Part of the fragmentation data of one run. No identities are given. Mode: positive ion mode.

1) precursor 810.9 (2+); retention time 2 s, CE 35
666.0  35, 679.9  71, 680.5  60, 722.6  27, 736.4  100, 737.1  99
788.1  23, 1164.6  32, 1165.6  25, 1221.5  20

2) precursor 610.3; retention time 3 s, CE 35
195.1  14, 365.3  12, 368.3  10, 397.3  100, 398.3  23, 436.2  12
448.3  86, 449.3  25, 577.3  21, 578.4  8

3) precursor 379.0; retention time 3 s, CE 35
310.0  100, 311.1  15, 312.0  25

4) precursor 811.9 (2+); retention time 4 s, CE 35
666.1  13, 680.1  49, 680.9  13, 722.6  13, 736.6  100, 737.5  19
788.1  19, 793.1  8, 1164.6  16, 1165.5  9

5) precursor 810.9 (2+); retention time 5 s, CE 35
666.1  29, 680.1  98, 681.1  17, 722.6  22, 736.4  86, 737.1  100
788.1  26, 1164.6  28, 1165.5  17, 1221.7  14

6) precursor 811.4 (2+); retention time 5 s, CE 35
666.0  14, 680.1  56, 681.1  11, 722.7  15, 736.6  100, 737.6  20
788.2  15, 1065.6  11, 1164.6  15, 1165.7  11

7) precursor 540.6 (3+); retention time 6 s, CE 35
491.5  17, 492.2  2, 497.8  4, 498.4  4, 509.9  8, 525.5  8
680.2  7, 736.6  100, 737.6  16

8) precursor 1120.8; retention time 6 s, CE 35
648.6  8, 665.5  48, 666.4  38, 894.2  8, 1043.7  8, 1044.5  21
1084.7  22, 1101.8  21, 1102.6  100, 1103.5  8

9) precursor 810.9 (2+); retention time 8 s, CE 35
666.1  16, 680.1  64, 681.1  14, 722.7  18, 736.7  100, 737.7  20
788.2  17, 1164.5  19, 1165.5  13, 1221.6  11

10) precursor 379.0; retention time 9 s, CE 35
310.0  100, 311.1  14, 312.1  28

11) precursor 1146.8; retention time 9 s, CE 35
665.4  5, 1043.6  5, 1083.6  3, 1101.4  100, 1102.6  10

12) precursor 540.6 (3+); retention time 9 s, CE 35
456.4  2, 491.6  11, 498.1  3, 509.6  7, 510.3  4, 525.8  3
582.9  2, 680.0  4, 736.6  100, 737.5  20

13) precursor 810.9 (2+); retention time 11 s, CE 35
665.9  19, 666.6  19, 680.1  97, 681.0  18, 722.7  26, 736.4  100
737.1  99, 788.2  26, 1164.6  28, 1165.5  16

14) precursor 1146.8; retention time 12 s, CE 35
665.2  4, 892.3  2, 1043.4  4, 1087.4  2, 1101.5  100, 1102.4  11

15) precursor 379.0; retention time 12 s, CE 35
310.0  100, 311.0  14, 312.1  27

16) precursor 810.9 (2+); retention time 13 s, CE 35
666.2  16, 679.8  35, 680.6  35, 722.7  17, 736.6  100, 737.6  16
788.2  14, 1065.6  10, 1164.6  20, 1165.6  13

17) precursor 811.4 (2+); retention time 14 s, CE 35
666.1  30, 679.9  44, 680.5  55, 722.6  28, 736.4  90, 737.1  100
788.1  29, 1164.6  33, 1165.6  21, 1221.7  17

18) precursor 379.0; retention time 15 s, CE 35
310.1  100, 311.0  13, 312.0  31

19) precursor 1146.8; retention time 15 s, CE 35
811.2  3, 1043.6  7, 1083.5  2, 1101.5  100, 1102.5  14

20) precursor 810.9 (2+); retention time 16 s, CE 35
666.1  25, 680.0  67, 680.9  11, 722.8  15, 736.6  100, 737.6  17
788.0  14, 1164.6  18, 1165.5  11, 1221.7  11

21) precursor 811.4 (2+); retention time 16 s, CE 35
666.2  18, 680.1  51, 681.0  15, 722.7  16, 736.7  100, 737.6  22
788.6  12, 1065.5  9, 1164.5  19, 1165.5  12

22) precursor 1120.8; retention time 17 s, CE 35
647.8  16, 665.5  39, 666.4  39, 893.3  16, 1043.5  12, 1044.5  52
1045.5  8, 1084.7  31, 1101.5  18, 1102.5  100

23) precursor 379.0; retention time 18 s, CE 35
310.0  100, 311.0  13, 312.0  29

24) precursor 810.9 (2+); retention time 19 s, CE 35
665.9  10, 680.1  55, 681.0  10, 722.7  14, 736.6  100, 737.6  19
788.1  17, 1065.6  9, 1164.6  17, 1165.6  13

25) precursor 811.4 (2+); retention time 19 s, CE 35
666.1  14, 680.1  52, 681.1  14, 722.7  14, 736.6  100, 737.6  18
788.1  15, 793.3  10, 1164.5  18, 1165.6  13

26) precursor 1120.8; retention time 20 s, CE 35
647.1  12, 665.2  36, 666.4  29, 892.9  10, 1043.5  8, 1044.5  43
1084.5  31, 1101.5  15, 1102.5  100, 1103.5  8

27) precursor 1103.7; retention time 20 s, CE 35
485.4  17, 607.4  15, 647.4  27, 665.4  100, 666.4  34, 892.3  13
1043.4  36, 1044.5  23, 1083.7  21, 1084.7  15

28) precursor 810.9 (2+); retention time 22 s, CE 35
666.1  19, 680.1  63, 681.2  14, 722.6  14, 736.7  100, 737.6  23
788.1  18, 1065.5  10, 1164.6  21, 1165.6  13

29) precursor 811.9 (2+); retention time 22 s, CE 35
666.1  16, 680.1  50, 681.2  10, 722.4  13, 736.6  100, 737.7  17
788.2  17, 1065.6  7, 1164.6  16, 1165.6  8

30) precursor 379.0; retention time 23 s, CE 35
310.0  100, 311.1  15, 312.0  27

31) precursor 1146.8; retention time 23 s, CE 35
665.3  5, 892.5  3, 1043.4  6, 1101.4  100, 1102.6  11

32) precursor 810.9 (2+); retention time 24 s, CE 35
665.8  11, 666.6  13, 680.1  61, 681.1  12, 736.6  100, 737.6  21
788.2  17, 1065.6  11, 1164.6  22, 1165.6  13

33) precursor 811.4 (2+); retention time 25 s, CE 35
666.1  16, 680.1  62, 681.0  12, 722.7  13, 736.7  100, 737.6  22
788.1  15, 1164.5  20, 1165.6  10, 1221.6  9

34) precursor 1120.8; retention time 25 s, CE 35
647.6  13, 665.4  52, 666.5  42, 667.2  9, 893.4  16, 1044.6  50
1045.8  16, 1084.6  25, 1093.5  15, 1102.3  100

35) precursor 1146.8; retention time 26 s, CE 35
665.4  4, 892.4  4, 1043.5  3, 1101.5  100, 1102.7  19

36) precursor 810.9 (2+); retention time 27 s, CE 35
666.1  33, 679.9  65, 680.6  66, 722.6  26, 736.4  100, 737.1  92
788.2  30, 793.5  22, 1065.5  20, 1164.6  23

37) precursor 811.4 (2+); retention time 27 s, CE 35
665.9  10, 680.1  55, 681.0  11, 723.1  10, 736.6  100, 737.6  17
788.1  22, 1065.5  10, 1164.5  20, 1165.6  11

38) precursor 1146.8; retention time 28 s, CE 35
665.4  4, 666.7  2, 1043.3  6, 1083.6  3, 1088.6  3, 1101.5  100
1102.5  13

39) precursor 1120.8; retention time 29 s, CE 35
570.5  15, 665.3  63, 666.4  80, 893.6  21, 1044.4  82, 1045.2  23
1084.7  34, 1093.8  26, 1102.0  74, 1102.7  100

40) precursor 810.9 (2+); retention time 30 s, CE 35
666.2  21, 680.1  61, 681.0  16, 722.6  16, 736.7  100, 737.6  16
788.2  12, 1065.6  11, 1164.5  17, 1165.6  11

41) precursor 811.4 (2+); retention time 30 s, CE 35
665.9  12, 680.1  56, 681.1  10, 723.1  9, 736.6  100, 737.6  22
788.2  17, 1164.6  21, 1165.6  11, 1221.6  10

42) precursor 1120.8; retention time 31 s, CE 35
665.6  39, 666.5  32, 892.7  17, 893.5  9, 1044.4  36, 1084.6  22
1085.6  7, 1093.7  8, 1102.5  100, 1103.4  8

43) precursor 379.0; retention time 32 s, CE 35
310.0  100, 311.0  14, 312.0  25

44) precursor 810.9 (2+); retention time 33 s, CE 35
665.9  16, 666.6  17, 680.1  100, 681.1  16, 722.7  30, 736.4  82
737.1  87, 788.1  22, 1164.6  26, 1165.6  16

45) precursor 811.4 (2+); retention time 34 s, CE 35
666.1  17, 680.1  62, 681.1  15, 722.4  10, 736.7  100, 737.6  25
788.2  16, 1065.6  9, 1164.5  20, 1165.6  11

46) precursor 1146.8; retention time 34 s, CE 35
665.5  6, 1044.0  2, 1101.5  100, 1102.5  15

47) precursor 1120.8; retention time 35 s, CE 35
506.0  7, 570.8  12, 648.6  9, 665.4  45, 666.3  43, 893.6  29
1044.4  70, 1084.7  24, 1102.1  51, 1102.7  100

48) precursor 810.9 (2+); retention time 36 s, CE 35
666.1  18, 679.9  39, 680.6  35, 722.6  14, 736.6  100, 737.5  15
788.2  17, 1065.5  8, 1164.7  19, 1165.6  8

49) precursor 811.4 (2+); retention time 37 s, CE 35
665.9  12, 666.7  10, 680.1  55, 681.0  12, 722.4  11, 736.6  100
737.5  17, 788.1  17, 1164.6  19, 1165.6  13

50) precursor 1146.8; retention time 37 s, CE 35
1043.3  5, 1083.7  3, 1101.4  100, 1102.3  11

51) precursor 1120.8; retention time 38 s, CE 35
570.4  14, 648.1  13, 665.4  26, 666.4  42, 892.5  13, 893.6  18
1044.6  35, 1084.8  33, 1101.4  21, 1102.6  100

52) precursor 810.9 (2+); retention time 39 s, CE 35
665.8  11, 666.6  11, 680.1  55, 681.1  12, 722.7  19, 736.6  100
737.5  25, 788.1  14, 1164.6  18, 1165.6  13

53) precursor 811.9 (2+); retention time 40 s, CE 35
666.1  20, 679.9  63, 680.5  57, 722.7  22, 736.4  100, 737.1  94
787.9  19, 788.6  20, 1164.6  30, 1165.6  20

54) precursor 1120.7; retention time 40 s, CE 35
665.4  39, 666.4  44, 667.5  13, 860.4  30, 892.8  12, 1044.5  60
1084.7  38, 1093.7  17, 1101.6  34, 1102.6  100

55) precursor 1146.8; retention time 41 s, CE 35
665.4  3, 1043.6  5, 1083.5  3, 1101.5  100, 1102.5  24, 1110.7  3
1123.8  2

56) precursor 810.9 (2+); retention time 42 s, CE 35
666.6  13, 680.1  68, 681.1  11, 722.7  15, 736.7  100, 737.6  20
788.1  16, 1065.5  9, 1164.6  20, 1165.7  13

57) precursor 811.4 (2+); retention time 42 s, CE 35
666.7  18, 679.8  49, 680.4  38, 722.6  23, 736.4  95, 737.1  100
787.9  15, 788.7  17, 1164.6  35, 1165.5  17

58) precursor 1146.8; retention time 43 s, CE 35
665.4  4, 892.4  2, 1087.5  3, 1100.8  3, 1101.4  100, 1102.5  15

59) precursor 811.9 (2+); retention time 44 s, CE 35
666.1  14, 680.1  53, 681.2  13, 722.6  12, 736.7  100, 737.6  21
788.2  21, 1065.6  7, 1164.6  18, 1165.6  10

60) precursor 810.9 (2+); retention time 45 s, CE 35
666.2  14, 680.1  60, 681.1  12, 722.7  12, 736.6  100, 737.6  20
788.1  15, 1164.6  20, 1165.5  13, 1221.6  11

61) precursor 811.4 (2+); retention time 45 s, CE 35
665.9  16, 680.1  100, 681.0  20, 722.8  33, 736.4  88, 737.1  91
788.1  33, 1065.5  17, 1164.6  27, 1165.6  17

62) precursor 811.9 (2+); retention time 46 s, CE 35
666.2  14, 679.8  33, 680.6  31, 722.7  14, 736.6  100, 737.6  18
788.2  19, 793.1  8, 1164.7  15, 1165.6  10

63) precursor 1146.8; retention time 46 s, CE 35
665.4  5, 1043.2  3, 1043.8  3, 1101.4  100, 1102.5  17

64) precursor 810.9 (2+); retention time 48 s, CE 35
665.9  12, 666.7  12, 680.1  59, 722.7  16, 736.6  100, 737.6  24
788.2  17, 1065.7  10, 1164.6  19, 1165.6  13

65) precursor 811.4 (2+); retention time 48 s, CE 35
666.1  17, 679.9  30, 680.5  36, 722.6  16, 736.6  100, 737.6  23
788.1  13, 1065.6  8, 1164.6  17, 1165.7  12

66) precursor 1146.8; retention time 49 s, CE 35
665.4  3, 1043.4  2, 1083.6  3, 1101.5  100, 1102.5  15

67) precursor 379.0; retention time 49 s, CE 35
310.0  100, 311.1  13, 312.0  31

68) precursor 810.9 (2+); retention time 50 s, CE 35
665.9  8, 666.6  8, 680.1  55, 681.0  9, 723.1  9, 736.6  100
737.6  11, 788.1  17, 1164.6  18, 1165.6  8

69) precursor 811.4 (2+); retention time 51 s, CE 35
666.0  22, 680.1  98, 681.2  17, 722.8  27, 736.4  100, 737.1  96
788.1  32, 1065.6  16, 1164.6  26, 1165.6  19

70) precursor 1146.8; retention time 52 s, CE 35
665.4  4, 1043.5  4, 1101.5  100, 1102.5  15

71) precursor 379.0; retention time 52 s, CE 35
310.0  100, 311.1  15, 312.0  24

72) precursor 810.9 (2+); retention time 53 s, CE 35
666.2  30, 680.1  95, 681.1  16, 722.7  23, 736.4  100, 737.1  88
788.2  27, 793.3  15, 1164.6  30, 1165.6  22

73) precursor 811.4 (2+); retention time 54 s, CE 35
666.6  9, 679.8  34, 680.6  34, 722.7  17, 736.7  100, 737.6  19
788.2  14, 1065.5  9, 1164.6  20, 1165.7  13

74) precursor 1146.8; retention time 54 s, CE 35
665.3  3, 1043.5  6, 1101.5  100, 1102.6  8

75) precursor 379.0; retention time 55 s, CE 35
310.0  100, 311.0  14, 312.0  28

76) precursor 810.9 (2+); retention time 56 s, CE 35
666.6  9, 679.8  31, 680.5  34, 722.7  17, 736.6  100, 737.7  17
788.1  9, 1065.5  9, 1164.6  15, 1165.7  10

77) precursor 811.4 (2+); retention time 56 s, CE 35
666.0  11, 680.1  60, 722.7  17, 736.6  100, 737.6  22, 788.0  10
793.2  9, 1065.5  9, 1164.6  17, 1165.6  13

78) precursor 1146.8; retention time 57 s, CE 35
665.2  7, 892.6  2, 1043.6  3, 1101.5  100, 1102.6  8

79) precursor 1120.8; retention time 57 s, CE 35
665.5  31, 666.3  54, 667.3  10, 746.4  11, 893.3  13, 1044.5  24
1045.6  11, 1084.6  18, 1101.5  14, 1102.4  100

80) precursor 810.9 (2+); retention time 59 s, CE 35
666.2  28, 679.8  62, 680.6  54, 722.6  34, 736.3  83, 737.1  100
788.2  30, 1164.6  28, 1165.6  28, 1221.5  16

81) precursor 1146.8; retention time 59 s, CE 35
665.4  4, 892.7  2, 1083.8  2, 1101.5  100, 1102.6  10

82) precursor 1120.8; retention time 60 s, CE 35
570.9  13, 648.5  11, 665.3  52, 666.4  41, 971.6  7, 1044.5  47
1084.7  18, 1101.7  31, 1102.6  100, 1103.7  13

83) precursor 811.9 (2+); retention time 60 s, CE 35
680.1  52, 681.2  14, 722.3  10, 723.1  10, 736.7  100, 737.6  22
788.1  17, 788.7  9, 1164.5  19, 1165.6  12

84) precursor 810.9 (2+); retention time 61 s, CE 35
666.1  19, 679.9  37, 680.5  30, 722.7  18, 736.6  100, 737.6  21
788.2  18, 1164.6  23, 1165.6  11, 1221.6  10

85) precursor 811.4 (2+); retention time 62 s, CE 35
666.7  14, 680.1  57, 681.1  16, 722.7  17, 736.7  100, 737.7  25
788.3  17, 1164.6  18, 1165.6  11, 1221.6  7

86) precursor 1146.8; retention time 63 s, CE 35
665.4  3, 745.8  2, 1043.5  8, 1101.5  100, 1102.6  13

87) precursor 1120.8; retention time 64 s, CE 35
665.3  12, 666.4  57, 822.9  8, 860.5  8, 893.5  18, 1044.5  36
1084.1  11, 1084.8  10, 1102.5  100, 1103.6  16

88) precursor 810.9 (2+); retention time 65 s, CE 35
666.2  21, 680.1  60, 681.1  14, 722.5  11, 723.2  9, 736.6  100
737.5  19, 788.2  16, 1164.6  18, 1165.6  13

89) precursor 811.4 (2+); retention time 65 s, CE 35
665.9  11, 680.1  46, 680.9  9, 722.6  12, 736.6  100, 737.6  21
788.3  16, 1065.5  9, 1164.6  17, 1221.6  10

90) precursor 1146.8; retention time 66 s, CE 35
1043.4  5, 1069.5  2, 1087.1  2, 1101.4  100, 1102.6  11

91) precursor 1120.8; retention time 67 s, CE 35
541.5  12, 632.7  9, 665.3  43, 666.4  53, 667.5  18, 1044.4  50
1045.4  15, 1084.6  39, 1101.4  16, 1102.5  100

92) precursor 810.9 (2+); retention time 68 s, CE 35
666.1  17, 679.9  41, 680.6  26, 722.6  13, 736.7  100, 737.6  18
788.3  14, 1164.6  19, 1165.6  13, 1221.6  8

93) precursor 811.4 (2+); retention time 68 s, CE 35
665.9  11, 680.1  54, 681.0  9, 722.7  17, 736.6  100, 737.6  21
788.1  22, 793.0  7, 1164.6  17, 1165.6  10

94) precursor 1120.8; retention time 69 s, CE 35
665.1  50, 666.4  82, 667.5  10, 892.4  16, 893.5  22, 1044.6  62
1084.7  36, 1101.4  13, 1102.5  100, 1103.5  15

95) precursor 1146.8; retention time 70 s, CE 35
1043.5  7, 1101.4  100, 1102.5  21

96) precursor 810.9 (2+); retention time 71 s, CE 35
666.2  17, 680.1  58, 681.1  10, 722.7  13, 727.7  9, 736.7  100
737.6  19, 788.1  15, 1164.6  22, 1165.6  12

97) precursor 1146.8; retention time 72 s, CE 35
632.5  3, 665.4  3, 1043.5  6, 1068.7  2, 1083.6  3, 1087.6  2
1100.8  9, 1101.4  100, 1102.5  19

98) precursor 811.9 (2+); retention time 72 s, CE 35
666.1  31, 680.1  92, 681.1  27, 736.4  100, 737.0  79, 737.6  28
787.9  18, 788.6  25, 1164.6  34, 1165.6  18

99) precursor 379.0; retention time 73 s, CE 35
310.0  100, 311.0  14, 312.0  33

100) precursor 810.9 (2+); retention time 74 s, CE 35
666.2  20, 680.1  68, 681.0  13, 723.1  14, 736.6  100, 737.6  20
788.1  13, 1164.6  21, 1165.6  13, 1221.5  11

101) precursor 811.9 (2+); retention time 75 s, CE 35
666.2  18, 680.1  51, 681.0  14, 722.6  15, 736.6  100, 737.5  25
788.1  18, 1065.5  8, 1164.6  18, 1165.7  13

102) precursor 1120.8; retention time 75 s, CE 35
665.4  52, 666.4  37, 893.3  8, 1043.4  15, 1044.6  44, 1045.4  8
1084.7  32, 1101.6  42, 1102.5  100, 1103.6  11

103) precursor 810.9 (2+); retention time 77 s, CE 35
666.1  24, 679.9  49, 680.6  55, 722.7  22, 736.4  100, 737.1  91
787.9  21, 1164.6  32, 1165.6  19, 1221.6  15

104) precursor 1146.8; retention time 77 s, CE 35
665.3  5, 1043.7  6, 1101.5  100, 1102.5  10

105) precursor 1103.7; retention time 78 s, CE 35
607.3  13, 647.4  18, 665.3  100, 666.4  33, 892.5  12, 893.4  11
1043.4  30, 1044.6  20, 1083.6  20, 1084.6  18

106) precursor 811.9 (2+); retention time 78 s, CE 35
665.9  14, 680.1  62, 681.0  10, 722.7  16, 736.6  100, 737.6  24
788.3  14, 793.7  10, 1164.6  18, 1165.6  12

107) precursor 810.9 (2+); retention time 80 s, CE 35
665.9  11, 666.7  11, 680.1  63, 681.2  14, 722.5  12, 736.7  100
737.5  17, 788.2  13, 1164.6  22, 1165.6  14

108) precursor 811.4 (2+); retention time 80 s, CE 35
666.1  16, 680.1  55, 681.1  11, 722.6  16, 736.6  100, 737.5  16
788.2  15, 793.4  14, 1164.6  19, 1165.6  8

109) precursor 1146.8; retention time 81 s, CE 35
665.7  7, 892.5  3, 1043.6  2, 1083.8  3, 1101.4  100, 1102.6  13

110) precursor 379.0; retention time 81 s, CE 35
310.0  100, 311.1  12, 312.0  29

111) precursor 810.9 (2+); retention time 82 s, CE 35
666.1  21, 680.1  65, 681.1  14, 723.1  13, 736.6  100, 737.6  21
788.5  10, 1065.6  10, 1164.6  18, 1165.6  10

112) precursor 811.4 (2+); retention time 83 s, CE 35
666.2  17, 680.1  47, 722.7  14, 736.7  100, 737.6  14, 788.1  16
793.3  8, 1065.6  9, 1164.6  20, 1165.6  8

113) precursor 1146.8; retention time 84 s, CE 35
665.4  4, 1100.9  2, 1101.5  100, 1102.6  5

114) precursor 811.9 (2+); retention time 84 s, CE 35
666.1  17, 680.1  58, 681.1  15, 722.6  11, 736.7  100, 737.7  20
788.2  15, 1065.5  9, 1164.6  16, 1165.6  12

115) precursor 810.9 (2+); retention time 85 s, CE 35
666.6  11, 680.1  54, 681.1  12, 722.6  13, 736.6  100, 737.5  20
788.0  11, 793.3  8, 1164.5  15, 1165.6  13

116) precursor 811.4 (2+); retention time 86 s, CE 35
666.1  26, 680.1  78, 722.6  21, 736.5  100, 737.1  78, 787.8  14
788.7  19, 1065.5  15, 1164.6  26, 1165.6  18

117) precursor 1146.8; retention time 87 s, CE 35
665.4  5, 1043.7  2, 1101.5  100, 1102.6  12

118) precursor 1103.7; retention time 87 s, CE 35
485.4  15, 486.5  19, 607.4  23, 647.4  26, 665.4  100, 666.4  38
667.4  15, 1043.5  39, 1044.6  16, 1083.8  33

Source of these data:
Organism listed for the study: Solanum melongena
Instrument: LTQ-FT (Thermo Fisher Scientific)
Sample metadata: cultivar: Senryounigou; tissue: flesh of fruit; organism: Solanum melongena
Title: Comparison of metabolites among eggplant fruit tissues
